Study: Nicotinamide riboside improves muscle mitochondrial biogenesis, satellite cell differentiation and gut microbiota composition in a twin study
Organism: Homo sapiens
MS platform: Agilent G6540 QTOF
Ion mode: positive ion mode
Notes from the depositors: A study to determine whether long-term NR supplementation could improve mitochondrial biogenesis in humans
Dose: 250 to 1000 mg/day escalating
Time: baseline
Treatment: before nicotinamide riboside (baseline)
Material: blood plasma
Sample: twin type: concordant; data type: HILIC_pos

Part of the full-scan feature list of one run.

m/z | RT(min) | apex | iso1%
396.358 | 3.01 | 4.4e2 | -
309.299 | 3.01 | 4.4e2 | -
162.128 | 3.01 | 4.3e2 | -
541.449 | 3.02 | 5.8e2 | -
664.457 | 3.03 | 1.3e3 | -
316.319 | 3.03 | 8.1e2 | -
410.350 | 3.03 | 4.6e2 | -
136.050 | 3.03 | 3.9e2 | -
337.142 | 3.04 | 6.1e2 | -
702.536 | 3.05 | 6.5e2 | 59
322.284 | 3.05 | 6.0e2 | -
174.125 | 3.05 | 5.2e2 | -
265.117 | 3.05 | 4.3e2 | -
210.158 | 3.05 | 4.0e2 | -
557.444 | 3.06 | 6.7e2 | -
425.367 | 3.06 | 6.4e2 | -
886.548 | 3.06 | 4.4e2 | -
347.316 | 3.06 | 4.2e2 | -
386.124 | 3.06 | 4.1e2 | -
199.179 | 3.06 | 3.9e2 | -
276.196 | 3.07 | 1.1e3 | -
122.054 | 3.07 | 7.9e2 | -
272.235 | 3.07 | 4.6e2 | -
152.100 | 3.07 | 4.5e2 | -
150.127 | 3.07 | 4.3e2 | -
498.319 | 3.07 | 4.2e2 | -
364.143 | 3.07 | 4.2e2 | -
148.111 | 3.07 | 4.1e2 | -
385.349 | 3.07 | 4.1e2 | -
197.127 | 3.07 | 4.0e2 | -
279.158 | 3.07 | 3.8e2 | -
603.535 | 3.08 | 1.4e3 | 55
114.055 | 3.08 | 9.6e2 | -
601.518 | 3.08 | 9.4e2 | 48
143.118 | 3.08 | 9.0e2 | -
226.180 | 3.08 | 7.8e2 | -
243.135 | 3.08 | 6.2e2 | -
282.279 | 3.08 | 6.1e2 | -
199.127 | 3.08 | 5.5e2 | -
675.676 | 3.08 | 4.3e2 | -
